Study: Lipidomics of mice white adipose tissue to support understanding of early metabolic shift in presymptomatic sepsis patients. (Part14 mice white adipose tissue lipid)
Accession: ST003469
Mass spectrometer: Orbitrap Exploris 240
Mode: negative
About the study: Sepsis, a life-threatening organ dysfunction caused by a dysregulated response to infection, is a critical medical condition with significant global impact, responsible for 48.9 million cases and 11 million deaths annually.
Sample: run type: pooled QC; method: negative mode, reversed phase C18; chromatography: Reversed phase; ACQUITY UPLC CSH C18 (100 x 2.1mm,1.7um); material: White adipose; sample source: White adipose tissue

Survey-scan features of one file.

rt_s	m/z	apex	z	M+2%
551	1134.059	3.7e5	1	58
552	1073.167	9.0e5	1	42
552	1132.061	3.8e5	-	-
553	748.528	2.5e6	1	15
554	210.950	5.1e5	-	-
555	256.955	4.3e5	-	-
555	846.547	5.0e5	1	14
556	207.837	4.1e5	-	-
557	249.978	1.3e6	-	-
557	235.926	9.4e5	-	-
557	239.949	7.2e5	-	-
557	352.853	6.2e5	-	-
557	221.025	6.2e5	-	-
557	225.897	5.5e5	-	-
557	1142.086	5.4e5	1	83
557	215.868	5.1e5	-	-
557	1056.043	4.4e5	-	-
557	217.866	3.8e5	-	-
557	1066.072	3.5e5	1	75
557	966.103	3.3e5	-	-
559	219.845	6.5e5	-	-
559	1048.013	5.4e5	1	53
559	1058.043	5.0e5	-	-
559	1046.015	4.4e5	1	-
559	1057.044	4.2e5	-	-
559	205.840	4.0e5	-	-
559	1037.120	3.4e5	1	97
560	838.559	3.5e5	1	22
561	221.842	4.2e5	-	-
568	968.102	3.9e5	-	-
568	1268.026	3.9e5	-	-
568	960.078	3.8e5	1	-
569	879.214	7.5e5	-	-
570	972.106	2.4e6	1	53
570	970.108	2.1e6	1	-
570	698.513	1.8e6	1	12
570	962.079	5.1e5	1	66
570	980.133	3.7e6	1	95
570	1131.133	3.5e5	1	-
571	991.166	2.8e6	-	-
571	1064.492	3.7e5	1	-
573	992.165	2.4e6	1	28
573	1101.251	4.6e5	1	95
573	1003.524	3.9e5	-	-
573	941.553	3.5e5	-	-
573	1133.133	3.3e5	1	53
574	956.122	5.9e5	-	-
574	856.538	5.4e5	1	-
574	893.200	3.4e5	-	-
574	990.165	3.4e6	-	-
574	872.563	2.8e6	-	-
574	731.105	2.4e6	1	14
574	202.079	2.2e6	-	-
574	934.533	1.9e6	1	21
574	954.123	1.2e6	-	-
574	655.068	1.0e6	-	-
574	794.547	1.0e6	1	-
574	933.213	7.6e5	-	-
574	913.203	6.8e5	-	-
574	889.251	5.9e5	1	55
574	1005.219	5.4e5	1	54
574	1004.217	5.1e5	-	-
574	821.565	4.5e5	1	-
574	888.537	4.0e5	-	-
574	1042.143	3.3e5	-	-
575	745.118	1.1e6	1	59
575	935.208	8.5e5	3	-
575	1002.520	8.1e5	-	-
575	656.069	7.3e5	-	-
576	203.087	6.9e5	-	-
576	371.066	4.5e5	1	-
576	863.163	3.2e6	1	64
576	823.153	1.3e6	1	-
576	507.121	8.2e5	1	35
576	657.067	6.3e5	1	-
576	934.213	5.9e5	-	-
576	565.018	3.5e5	1	45
577	461.116	2.3e6	1	23
577	953.122	1.6e6	-	-
577	873.566	1.5e6	1	11
577	955.121	1.2e6	-	-
577	667.141	7.7e5	-	-
577	1043.179	7.4e5	1	90
577	849.110	5.9e5	1	65
577	936.208	5.8e5	1	-
577	862.534	4.3e5	-	-
577	796.546	4.2e5	1	-
577	957.120	3.7e5	1	-
578	921.150	3.0e6	1	81
578	875.145	2.1e6	1	75
578	940.550	6.1e5	-	-
578	668.142	5.7e5	1	-
578	389.077	4.8e5	1	-
578	943.184	2.8e6	1	97
578	801.127	2.7e6	1	-
578	521.083	4.6e5	-	-
579	982.227	2.5e6	1	50
579	946.182	1.6e6	1	43
579	595.100	2.5e6	1	38
579	981.226	2.4e6	-	-
579	996.092	1.9e6	1	110
579	579.070	5.0e5	-	-
579	639.037	4.3e5	-	-
580	977.172	1.1e6	1	78
581	1080.143	1.4e6	1	84
581	600.522	3.5e5	1	-
581	964.070	3.4e5	1	-
581	970.204	1.2e6	1	66
581	1072.110	9.1e5	1	52
581	1095.219	8.1e5	1	98
581	1070.114	7.2e5	1	-
582	1019.197	5.5e5	1	-
582	1017.202	4.3e5	1	-
585	599.500	6.3e5	-	-
585	724.529	4.4e5	-	-
585	671.398	4.0e5	1	38
585	766.539	3.9e5	1	-
585	1258.997	3.9e5	1	-
585	681.427	3.4e5	1	-
586	572.481	1.0e6	1	35
586	966.202	5.6e5	-	-
586	790.145	4.9e5	-	-
586	650.497	3.9e5	-	-
587	210.950	5.1e5	-	-
587	1247.103	4.4e5	1	104
587	1257.996	4.2e5	-	-
588	1013.089	2.0e6	1	91
588	1268.026	5.0e5	1	48
588	1033.090	5.0e5	-	-
588	1266.028	4.2e5	1	-
588	791.143	4.2e5	1	23
589	743.139	2.2e6	1	55
589	1089.125	2.0e6	-	-
589	788.544	9.7e5	1	-
589	789.144	7.5e5	-	-
589	256.955	4.1e5	-	-
589	1131.134	3.4e5	1	-
589	593.122	1.5e6	1	31
589	297.047	1.1e6	1	16
589	445.084	5.4e5	1	24
590	1041.124	1.1e6	-	-
590	995.075	1.1e6	-	-
590	1050.150	9.0e5	1	82
590	1032.091	7.6e5	-	-
590	1043.120	6.6e5	1	-
590	969.175	6.0e5	1	24
590	1034.088	4.3e5	-	-
590	1031.093	4.1e5	-	-
592	1042.123	1.1e6	-	-
592	922.578	8.1e5	1	18
592	984.549	4.4e5	1	-
592	1070.098	4.0e5	-	-
592	1066.074	4.0e5	-	-
593	1040.121	1.4e6	-	-
593	1038.122	1.0e6	-	-
593	1030.091	4.4e5	-	-
593	992.074	1.4e6	1	85
594	982.044	1.2e6	-	-
594	977.150	1.1e6	1	65
595	963.119	1.8e6	1	77
595	984.042	1.4e6	1	-
595	1056.043	1.3e6	1	101
595	1037.120	1.2e6	-	-
595	1039.120	1.0e6	-	-
595	987.046	6.7e5	-	-
595	898.578	4.7e5	1	-
596	1028.160	2.1e6	1	30
596	986.044	1.1e6	-	-
596	983.044	9.7e5	-	-
596	1037.983	4.1e5	1	81
597	1048.012	1.8e6	1	66
597	1046.014	1.4e6	1	-
597	988.045	8.7e5	1	45
598	1161.056	3.5e5	-	-
598	1139.154	8.1e5	1	96
598	1061.136	4.3e5	1	-
598	1134.059	3.4e5	1	-
598	880.607	3.3e5	1	-
599	1063.135	5.9e5	1	56
600	1090.161	6.1e5	1	36
600	1089.162	5.5e5	-	-
600	1198.029	4.9e5	1	60
600	948.179	4.7e5	-	-
600	1162.054	4.2e5	1	-
600	1160.054	3.7e5	-	-
600	966.108	1.1e6	1	90
600	958.070	5.1e5	1	66
600	1114.135	3.3e5	-	-
601	976.132	6.0e5	-	-
602	956.071	3.8e5	1	-
603	219.845	5.6e5	-	-
603	724.309	3.8e5	1	100
604	221.842	3.9e5	-	-
606	1046.200	9.0e5	1	89
606	1088.124	4.3e5	1	-
607	1021.183	3.0e6	1	49
607	1082.121	2.3e6	1	82
607	1019.182	2.3e6	1	-
607	1097.198	2.1e6	1	90
608	1074.093	2.3e6	1	48
